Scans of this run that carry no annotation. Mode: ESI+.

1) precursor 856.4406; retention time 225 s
155.0815 | 143
186.1239 | 161
284.1240 | 1000
285.1276 | 128
369.2134 | 296
397.2083 | 532
398.2112 | 109
496.2770 | 128
643.3297 | 160
856.4404 | 980

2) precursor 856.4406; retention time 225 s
155.0816 | 137
186.1237 | 152
284.1241 | 1000
285.1273 | 134
369.2136 | 296
397.2085 | 564
398.2123 | 112
496.2771 | 137
643.3293 | 174
856.4406 | 972

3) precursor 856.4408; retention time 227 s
155.0816 | 127
186.1236 | 163
284.1244 | 1000
285.1277 | 125
369.2135 | 273
397.2088 | 517
398.2125 | 101
496.2774 | 118
643.3307 | 133
856.4404 | 903

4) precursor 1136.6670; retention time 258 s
226.1186 | 33
339.2029 | 42
468.2457 | 73
581.3310 | 73
680.3997 | 95
681.4028 | 33
808.4946 | 49
907.5621 | 146
908.5643 | 71
1136.6674 | 1000

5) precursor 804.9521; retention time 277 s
155.0818 | 141
229.1549 | 1000
230.1583 | 128
302.1505 | 99
308.1976 | 58
376.2238 | 77
530.2979 | 920
531.3016 | 293
532.3066 | 58
638.3514 | 44

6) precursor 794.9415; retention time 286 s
127.0867 | 41
155.0815 | 133
229.1548 | 1000
230.1581 | 133
302.1506 | 100
376.2239 | 66
530.2984 | 656
531.3011 | 206
532.3050 | 36

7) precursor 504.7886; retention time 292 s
70.0649 | 224
72.0806 | 45
101.0710 | 47
197.1290 | 47
213.0872 | 85
226.1189 | 152
230.1137 | 1000
231.1171 | 115
339.2030 | 51
468.2466 | 48

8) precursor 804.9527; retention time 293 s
155.0814 | 164
229.1546 | 1000
230.1576 | 131
302.1490 | 97
308.1972 | 44
376.2235 | 64
530.2972 | 846
531.3010 | 264
532.3032 | 41
638.3514 | 40

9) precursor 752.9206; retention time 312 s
70.0653 | 127
215.1398 | 1000
216.1428 | 124
226.1195 | 193
316.1884 | 140
340.1634 | 352
453.2480 | 237
653.3644 | 603
654.3669 | 221
752.9240 | 356

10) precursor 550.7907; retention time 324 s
70.0653 | 250
136.0764 | 161
155.0824 | 127
183.1502 | 138
217.1349 | 102
230.1148 | 1000
235.1456 | 123
263.1405 | 119
337.2258 | 158
419.7289 | 121

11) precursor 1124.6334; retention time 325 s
342.1821 | 93
344.1825 | 103
455.2671 | 98
583.3253 | 267
584.3285 | 93
781.4630 | 131
782.4647 | 50
926.4992 | 318
927.5017 | 164
1124.6367 | 1000

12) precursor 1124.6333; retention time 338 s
342.1815 | 103
344.1817 | 115
455.2653 | 129
472.2411 | 68
583.3242 | 362
584.3276 | 113
781.4623 | 164
926.4978 | 379
927.5008 | 190
1124.6354 | 1000

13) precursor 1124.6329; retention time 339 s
342.1811 | 107
344.1819 | 111
455.2650 | 130
583.3243 | 369
584.3278 | 119
781.4609 | 165
782.4648 | 72
926.4977 | 382
927.5001 | 187
1124.6356 | 1000

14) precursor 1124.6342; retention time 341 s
342.1815 | 99
344.1817 | 120
455.2656 | 134
583.3247 | 407
584.3273 | 129
781.4614 | 180
782.4639 | 82
926.4976 | 419
927.5012 | 214
1124.6354 | 1000

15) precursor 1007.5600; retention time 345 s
229.1553 | 111
383.2299 | 907
384.2332 | 194
627.3512 | 240
781.4630 | 93
889.4811 | 1000
890.4847 | 529
891.4881 | 149
926.4978 | 176
927.5017 | 92

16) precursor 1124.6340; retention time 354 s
342.1812 | 115
344.1816 | 130
455.2653 | 156
583.3242 | 574
584.3271 | 183
781.4618 | 333
782.4648 | 144
926.4998 | 631
927.5026 | 315
1124.6357 | 1000

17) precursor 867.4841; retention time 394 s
70.0650 | 88
229.1550 | 56
230.1133 | 1000
231.1167 | 108
310.2120 | 56
325.1879 | 55
337.2228 | 76
365.2175 | 61
594.3256 | 67
867.4843 | 604

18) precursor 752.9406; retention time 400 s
70.0650 | 106
211.1435 | 68
217.1343 | 52
229.1549 | 114
230.1139 | 129
244.1295 | 52
263.1390 | 294
360.1918 | 1000
361.1956 | 234
752.9376 | 199

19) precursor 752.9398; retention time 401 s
70.0646 | 137
72.0803 | 42
183.1488 | 50
211.1434 | 43
229.1548 | 123
230.1126 | 78
263.1390 | 279
360.1914 | 1000
361.1950 | 202
752.9412 | 219

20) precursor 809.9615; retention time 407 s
70.0648 | 40
200.1399 | 40
263.1394 | 232
264.1428 | 37
360.1923 | 1000
361.1956 | 227
459.2594 | 38
809.9626 | 146

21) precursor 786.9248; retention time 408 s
70.0650 | 159
183.1499 | 91
211.1447 | 122
229.1552 | 232
230.1138 | 1000
231.1172 | 132
310.2135 | 110
337.2254 | 91
572.3444 | 85
786.9263 | 338

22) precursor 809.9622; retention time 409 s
70.0652 | 42
200.1394 | 43
263.1393 | 240
264.1435 | 37
360.1923 | 1000
361.1958 | 216
459.2615 | 38
809.9626 | 146

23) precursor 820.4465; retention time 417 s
70.0650 | 133
213.0865 | 62
229.1550 | 98
230.1136 | 1000
231.1173 | 116
245.1151 | 71
326.2080 | 82
337.2235 | 116
365.2184 | 89
820.4471 | 362

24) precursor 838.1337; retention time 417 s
70.0650 | 117
229.1534 | 59
245.1132 | 1000
246.1163 | 110
340.1620 | 72
583.3233 | 91
653.3610 | 110
827.4305 | 56
836.4695 | 49
838.1349 | 497

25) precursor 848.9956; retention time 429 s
70.0647 | 73
171.1500 | 72
229.1543 | 699
245.1134 | 221
635.3550 | 84
749.4246 | 147
749.9285 | 135
750.4304 | 69
846.4711 | 88
848.9944 | 1000

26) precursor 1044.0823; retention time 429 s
245.1131 | 1000
246.1160 | 116
342.1813 | 55
373.1719 | 51
455.2653 | 49
583.3246 | 121
827.4294 | 133
828.4338 | 51
1042.5748 | 64
1044.0819 | 890

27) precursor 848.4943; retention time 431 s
70.0649 | 94
171.1485 | 76
199.1441 | 62
229.1545 | 627
230.1579 | 91
245.1128 | 172
635.3528 | 79
749.4243 | 146
749.9262 | 125
848.4948 | 1000

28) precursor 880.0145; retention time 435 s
227.1031 | 279
245.1135 | 157
325.1865 | 123
344.1821 | 1000
345.1847 | 170
424.2557 | 120
583.3242 | 120
832.5283 | 204
878.4908 | 93
880.0128 | 779

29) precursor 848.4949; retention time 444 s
70.0647 | 88
229.1551 | 53
245.1130 | 950
246.1155 | 101
251.1516 | 43
344.1812 | 41
355.1609 | 50
455.2645 | 41
583.3234 | 79
848.4926 | 1000

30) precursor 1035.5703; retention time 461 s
245.1131 | 1000
246.1165 | 110
409.2465 | 63
583.3253 | 151
638.3513 | 67
827.4301 | 184
828.4327 | 81
930.0190 | 63
1032.6008 | 85
1035.5717 | 839

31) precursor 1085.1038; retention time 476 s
227.1028 | 132
344.1817 | 1000
345.1853 | 178
409.2457 | 64
583.3259 | 134
638.3526 | 76
926.4982 | 131
927.5001 | 70
1032.6079 | 65
1085.1045 | 737

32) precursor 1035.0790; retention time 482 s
197.1292 | 49
296.1973 | 82
395.2650 | 55
1035.0790 | 1000

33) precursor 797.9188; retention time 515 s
70.0646 | 51
229.1543 | 80
409.1618 | 1000
410.1650 | 363
797.9126 | 120

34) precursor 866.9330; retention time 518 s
156.0761 | 71
171.0772 | 115
242.1143 | 172
243.1096 | 72
260.1239 | 206
314.1468 | 75
379.1973 | 112
407.1921 | 91
409.1629 | 70
866.9337 | 1000

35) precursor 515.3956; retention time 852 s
112.0280 | 247
131.0013 | 132
223.0483 | 212
231.1426 | 348
295.1937 | 156
350.2572 | 1000
350.7588 | 359
351.2601 | 104
387.2415 | 148
515.3939 | 321

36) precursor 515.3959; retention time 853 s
112.0277 | 291
131.0012 | 104
223.0484 | 172
231.1429 | 324
295.1935 | 146
350.2570 | 1000
350.7586 | 353
351.2608 | 100
387.2418 | 144
515.3944 | 318

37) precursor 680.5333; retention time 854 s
231.1423 | 114
350.2574 | 690
350.7590 | 278
351.2599 | 75
353.2656 | 1000
354.2692 | 161
515.3942 | 315
515.8960 | 195
516.3983 | 71

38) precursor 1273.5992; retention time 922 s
581.2423 | 141
582.2468 | 39
637.3048 | 1000
638.3077 | 315
639.3121 | 60
1273.6016 | 569

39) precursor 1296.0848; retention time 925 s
637.3045 | 76
659.2867 | 1000
660.2903 | 344
661.2938 | 81
977.4359 | 283
977.9370 | 285
978.4366 | 175
978.9373 | 53
1293.6051 | 74
1296.0859 | 433

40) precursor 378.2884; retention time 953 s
112.0279 | 119
131.0009 | 318
323.2247 | 160
341.2361 | 157
341.3040 | 177
378.2897 | 1000

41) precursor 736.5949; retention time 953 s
378.2887 | 238
378.7899 | 122
379.2908 | 34
381.2968 | 1000
382.3010 | 177
557.4415 | 151
557.9426 | 131
558.4441 | 49

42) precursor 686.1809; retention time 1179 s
73.0467 | 333
207.0323 | 392
223.0636 | 1000
225.0436 | 394
266.9997 | 299
281.0509 | 869
297.0827 | 252
299.0615 | 508
355.0702 | 653
371.1012 | 510

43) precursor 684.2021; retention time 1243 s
73.0465 | 898
147.0659 | 672
149.0449 | 385
207.0322 | 477
221.0844 | 774
341.0183 | 799
355.0697 | 422
359.0287 | 532
429.0880 | 509
684.2009 | 1000

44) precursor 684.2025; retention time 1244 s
73.0465 | 1000
147.0654 | 737
149.0448 | 451
207.0324 | 435
221.0843 | 849
341.0177 | 948
355.0694 | 450
359.0288 | 640
429.0880 | 512
684.2014 | 943

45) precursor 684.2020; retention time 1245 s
73.0466 | 1000
147.0655 | 634
207.0325 | 486
221.0844 | 789
266.9994 | 379
341.0179 | 923
355.0693 | 418
359.0288 | 555
429.0883 | 543
684.2012 | 941

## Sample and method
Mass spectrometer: impact
Sample: extract: solid-phase extraction; time: 48 h; medium: LB; run type: medium control
Title: Burkholderia trimethoprim LB
Repository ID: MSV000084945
